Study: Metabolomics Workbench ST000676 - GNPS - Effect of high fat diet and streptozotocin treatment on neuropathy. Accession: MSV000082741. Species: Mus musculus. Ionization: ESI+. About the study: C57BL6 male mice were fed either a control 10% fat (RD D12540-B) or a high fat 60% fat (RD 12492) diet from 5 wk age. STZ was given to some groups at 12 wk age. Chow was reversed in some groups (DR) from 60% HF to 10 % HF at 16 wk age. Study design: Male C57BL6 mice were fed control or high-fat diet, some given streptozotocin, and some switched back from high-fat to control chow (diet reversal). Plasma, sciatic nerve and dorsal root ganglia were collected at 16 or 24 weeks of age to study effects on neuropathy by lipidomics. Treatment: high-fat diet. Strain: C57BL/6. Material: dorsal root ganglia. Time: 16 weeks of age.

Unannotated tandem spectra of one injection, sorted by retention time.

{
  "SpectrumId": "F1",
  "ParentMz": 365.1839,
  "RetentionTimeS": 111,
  "mzs": [365.1873,305.2454,347.3018,320.2941,348.2455,348.2989,149.0256,281.1733,279.1416,59.0648],
  "intensities": [100,16,13,9,4,4,4,4,4,4]
}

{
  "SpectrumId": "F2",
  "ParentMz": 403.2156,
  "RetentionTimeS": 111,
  "mzs": [343.1936,284.2669,283.2601,344.1960],
  "intensities": [100,23,7,6]
}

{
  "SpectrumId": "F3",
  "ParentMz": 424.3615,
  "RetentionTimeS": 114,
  "mzs": [424.3579,407.3369,407.2556,155.0093,323.1837,239.1492,89.0585,133.0851,407.2799,319.2944],
  "intensities": [100,78,34,14,12,11,9,7,5,4]
}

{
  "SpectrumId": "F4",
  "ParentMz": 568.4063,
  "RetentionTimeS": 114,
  "mzs": [510.3548,568.4082,184.0729,492.3417],
  "intensities": [100,17,11,6]
}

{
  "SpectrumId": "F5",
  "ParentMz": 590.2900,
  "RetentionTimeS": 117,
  "mzs": [590.2933,532.3385,473.2621,573.3950,510.4423,493.3989,312.2417,573.4166,291.2452,133.0853],
  "intensities": [100,63,31,11,5,4,3,3,3,3]
}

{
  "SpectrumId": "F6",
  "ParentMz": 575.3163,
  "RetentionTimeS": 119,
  "mzs": [575.3095,279.1599,280.1588,149.0236,297.2389,205.0864,59.0649,150.0324,493.3453,184.0730],
  "intensities": [100,39,37,27,23,21,12,11,4,2]
}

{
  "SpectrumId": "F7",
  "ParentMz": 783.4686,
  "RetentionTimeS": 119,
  "mzs": [510.3505,510.3673,511.3737,783.4752,532.3357,511.3548,104.1050,184.0769,510.3305],
  "intensities": [100,96,36,32,32,28,7,6,5]
}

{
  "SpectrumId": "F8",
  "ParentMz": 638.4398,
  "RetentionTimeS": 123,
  "mzs": [638.4332,510.3531,511.3557,184.0726,621.3008,532.3368,512.3503,512.3754,620.2936,312.2617],
  "intensities": [100,33,11,11,8,7,7,6,4,3]
}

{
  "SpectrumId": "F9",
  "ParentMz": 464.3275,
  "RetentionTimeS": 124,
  "mzs": [292.2996,310.3103,446.3010,390.2745,155.0100],
  "intensities": [100,65,64,14,3]
}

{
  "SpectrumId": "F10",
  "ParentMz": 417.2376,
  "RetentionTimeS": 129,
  "mzs": [298.2855,343.1923,59.0629,399.2030,399.3300,298.2708,382.3417,335.1449,301.1424],
  "intensities": [100,63,63,27,27,24,13,12,12]
}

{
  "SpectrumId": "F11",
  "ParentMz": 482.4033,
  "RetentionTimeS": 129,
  "mzs": [482.4020,465.3740,283.1721,465.1215,133.0854,283.0497,177.1125,89.0627,315.2969,281.0472],
  "intensities": [100,48,22,9,6,5,5,4,4,3]
}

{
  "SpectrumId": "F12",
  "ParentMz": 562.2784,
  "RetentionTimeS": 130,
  "mzs": [502.2577,441.2042,501.1558,161.9589,503.2456,503.2690,459.2126,284.3074],
  "intensities": [100,77,7,6,5,4,4,4]
}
